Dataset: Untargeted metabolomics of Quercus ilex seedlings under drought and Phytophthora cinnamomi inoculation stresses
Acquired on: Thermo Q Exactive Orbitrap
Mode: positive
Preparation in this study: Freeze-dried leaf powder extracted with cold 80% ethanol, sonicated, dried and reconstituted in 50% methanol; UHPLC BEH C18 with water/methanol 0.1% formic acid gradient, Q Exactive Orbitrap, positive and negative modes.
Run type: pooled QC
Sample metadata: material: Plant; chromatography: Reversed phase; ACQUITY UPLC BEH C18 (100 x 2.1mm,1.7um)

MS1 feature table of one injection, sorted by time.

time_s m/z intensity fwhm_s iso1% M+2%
642 413.3230 9.7e6 3 25 5
642 457.3492 7.3e6 3 24 -
642 220.9342 2.8e6 33 - -
642 408.3676 1.5e6 3 - -
642 348.2865 1.3e6 2 - -
642 290.2448 5.0e6 2 - -
642 268.2633 4.6e6 2 - -
643 342.3554 1.3e6 3 - -
643 301.2521 7.5e6 2 49 -
643 647.5021 7.2e6 2 33 -
643 441.8878 6.0e6 2 69 -
643 382.2027 4.7e6 3 24 54
643 76.0639 3.8e6 2 - -
643 70.5685 2.9e6 2 - -
643 502.2055 2.5e6 2 - -
643 418.2023 2.0e6 3 30 -
643 424.2183 1.7e6 2 - -
643 370.2237 1.6e6 3 - -
643 631.5246 1.5e6 2 48 -
643 73.2394 1.5e6 2 - -
643 392.1943 1.3e6 2 - -
644 350.2531 4.9e6 3 25 -
644 440.2351 4.7e6 2 23 -
644 434.2183 4.5e6 3 26 -
644 382.2791 4.0e6 3 33 14
644 247.2416 3.8e6 2 18 -
644 79.0751 3.3e6 11 - -
644 582.5235 2.5e6 2 60 -
644 306.7877 2.3e6 2 - -
644 301.7645 2.3e6 2 - -
644 390.1976 2.2e6 3 - -
644 361.2343 2.1e6 3 - -
644 325.3215 2.0e6 3 - -
644 280.0478 1.8e6 2 - -
644 284.5365 1.8e6 2 - -
644 327.3361 9.0e6 3 22 -
644 341.3524 3.7e6 3 - -
644 306.7924 2.4e6 2 - -
644 582.4119 2.4e6 4 - -
644 280.0437 1.9e6 2 - -
644 301.7719 1.9e6 2 - -
644 306.7822 1.8e6 2 - -
644 482.3823 1.7e6 2 - -
644 98.9839 7.0e6 2 - -
644 313.3202 3.6e6 3 20 -
645 485.3594 2.7e6 2 28 -
645 379.2812 7.8e6 2 23 -
645 415.2360 3.2e6 2 24 -
645 634.5371 2.4e6 2 40 -
645 331.2837 2.0e6 2 - -
645 495.3798 1.4e6 2 - -
646 573.5321 2.0e6 2 35 -
646 369.2396 1.7e6 2 - -
646 449.3381 1.5e6 2 38 -
647 125.9860 9.8e6 6 - -
648 319.1939 2.5e6 2 16 -
648 325.2109 2.0e6 2 19 -
648 489.4019 2.4e6 2 33 -
648 365.1994 1.5e6 2 - -
649 501.3752 1.9e6 2 29 -
649 330.2762 1.2e7 2 22 2
649 325.2708 4.7e6 2 17 -
649 308.2944 3.4e6 2 22 -
649 413.3230 3.1e6 2 21 -
649 457.3492 2.3e6 2 29 -
649 395.2552 1.9e6 2 26 -
650 369.2969 4.0e6 2 22 -
650 292.2606 4.4e6 2 - -
650 270.2787 2.4e6 2 17 -
651 408.3077 2.2e6 2 23 -
651 365.3020 1.4e6 3 - -
651 185.0417 3.2e6 220 8 -
651 483.3803 1.8e6 3 32 -
652 466.5338 2.0e6 2 37 -
652 367.2812 1.5e6 3 24 -
653 318.2763 1.1e7 2 19 -
653 296.2944 3.9e6 2 20 -
653 305.2447 1.7e6 2 22 -
654 323.2552 2.5e6 2 22 -
654 337.3069 2.1e6 2 22 -
654 495.3800 1.8e6 2 35 -
654 533.2845 1.8e6 3 30 -
655 408.3077 3.0e6 2 24 -
655 379.3176 8.5e6 2 23 -
656 367.2812 2.5e6 2 24 -
656 411.3614 1.5e6 2 29 -
657 306.2763 2.3e6 3 19 -
657 284.2943 1.4e6 3 25 -
657 335.2915 1.9e6 2 22 -
657 349.2707 1.7e6 2 - -
658 503.3698 1.5e6 3 31 -
658 625.5869 2.3e6 2 40 -
658 327.2202 4.2e6 2 18 -
658 437.3230 3.4e6 2 25 -
658 341.1994 2.7e6 2 17 17
658 525.3753 1.9e6 2 28 -
658 373.2258 1.6e6 2 - -
658 393.2969 1.5e6 2 25 -
658 481.3492 2.8e6 2 27 -
658 350.3024 2.3e6 2 23 -
